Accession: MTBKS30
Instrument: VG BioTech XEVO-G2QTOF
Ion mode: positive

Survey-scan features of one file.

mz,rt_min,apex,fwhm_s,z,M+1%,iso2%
337.211,12.65,1.7e2,3,-,-,-
139.912,12.66,1.4e2,2,-,-,-
146.983,12.67,4.2e2,4,-,-,-
207.160,12.67,3.6e2,7,-,-,-
191.961,12.67,1.8e2,4,-,-,-
129.065,12.67,1.7e2,6,-,-,-
170.094,12.67,2.6e2,12,-,-,-
347.184,12.67,2.2e2,7,-,-,-
130.121,12.67,1.5e2,17,-,-,-
853.555,12.67,1.4e2,5,-,-,-
102.090,12.68,2.7e2,4,-,-,-
255.163,12.68,1.4e2,5,-,-,-
335.195,12.69,4.4e2,14,-,-,-
171.150,12.69,3.8e2,5,-,-,-
367.184,12.69,3.4e2,5,-,-,-
111.093,12.69,2.4e2,10,-,-,-
375.217,12.69,2.0e2,6,-,-,-
338.351,12.69,1.7e2,5,-,-,-
224.166,12.69,1.5e2,5,-,-,-
149.024,12.69,1.3e2,11,-,-,-
236.962,12.72,4.2e2,5,-,-,-
381.162,12.72,2.4e2,3,-,-,-
428.999,12.72,2.3e2,6,-,-,-
365.159,12.72,2.2e2,5,-,-,-
337.216,12.72,1.7e2,6,-,-,-
415.190,12.72,1.3e2,4,-,-,-
158.155,12.72,1.3e2,9,-,-,-
353.208,12.72,3.7e2,12,-,-,-
565.165,12.72,1.9e2,5,-,-,-
351.192,12.73,4.4e2,8,-,-,-
233.077,12.73,2.4e2,6,-,-,-
187.122,12.73,1.8e2,2,-,-,-
589.406,12.73,1.6e2,6,-,-,-
79.019,12.73,1.2e2,7,-,-,-
234.961,12.74,3.0e2,3,-,-,-
349.178,12.75,4.4e2,5,-,-,-
565.136,12.75,2.5e2,2,-,-,-
321.132,12.75,1.4e2,4,-,-,-
183.963,12.79,4.8e2,5,-,-,-
132.531,12.79,4.3e2,5,-,-,-
137.964,12.79,4.1e2,7,-,-,-
284.907,12.79,4.1e2,7,-,-,-
179.993,12.79,2.6e2,8,-,-,-
102.032,12.81,3.9e2,4,-,-,-
100.510,12.81,3.9e2,4,-,-,-
113.518,12.81,2.9e2,4,-,-,-
180.004,12.81,1.7e2,8,-,-,-
128.948,12.85,4.5e2,6,-,-,-
153.993,12.85,2.0e2,6,-,-,-
143.038,12.86,2.0e2,4,-,-,-
330.892,12.86,1.6e2,5,-,-,-
130.492,12.87,1.9e2,2,-,-,-
181.975,12.87,1.6e2,8,-,-,-
196.994,12.88,3.1e2,6,-,-,-
199.988,12.88,1.4e2,2,-,-,-
151.982,12.88,1.3e2,9,-,-,-
176.955,12.89,4.3e2,3,-,-,-
137.987,12.89,1.5e2,6,-,-,-
108.964,12.90,2.1e2,1,-,-,-
199.028,12.90,1.7e2,2,-,-,-
172.960,12.90,4.5e2,2,-,-,-
150.998,12.90,1.7e2,2,-,-,-
108.961,12.90,2.2e2,7,-,-,-
169.002,12.90,1.2e2,1,-,-,-
160.983,12.91,4.4e2,3,-,-,-
258.912,12.91,4.3e2,2,-,-,-
286.912,12.91,2.3e2,2,-,-,-
257.919,12.91,1.8e2,2,-,-,-
98.511,12.91,1.2e2,3,-,-,-
356.844,12.91,2.3e2,2,-,-,-
166.955,12.91,1.3e2,5,-,-,-
284.912,12.92,4.3e2,2,-,-,-
258.887,12.92,2.5e2,4,-,-,-
188.955,12.92,2.2e2,5,-,-,-
256.929,12.92,1.9e2,2,-,-,-
258.920,12.92,1.9e2,1,-,-,-
128.956,12.92,3.9e2,2,-,-,-
258.893,12.92,3.1e2,2,-,-,-
353.841,12.92,2.8e2,1,-,-,-
253.909,12.92,1.7e2,4,-,-,-
285.916,12.92,1.5e2,3,-,-,-
396.732,12.92,1.5e2,3,-,-,-
313.813,12.93,2.5e2,2,-,-,-
124.955,12.93,2.3e2,3,-,-,-
188.959,12.93,2.1e2,3,-,-,-
193.008,12.93,1.3e2,3,-,-,-
150.992,12.93,2.1e2,5,-,-,-
242.891,12.93,2.1e2,14,-,-,-
149.931,12.93,2.0e2,4,-,-,-
252.917,12.93,1.8e2,2,-,-,-
131.533,12.93,1.8e2,6,-,-,-
149.985,12.94,4.2e2,5,-,-,-
253.905,12.94,3.3e2,6,-,-,-
186.985,12.94,2.8e2,10,-,-,-
213.886,12.94,2.2e2,6,-,-,-
125.962,12.94,2.1e2,6,-,-,-
146.980,12.94,2.0e2,2,-,-,-
108.962,12.94,1.6e2,10,-,-,-
214.888,12.94,1.5e2,3,-,-,-
102.013,12.95,3.4e2,5,-,-,-
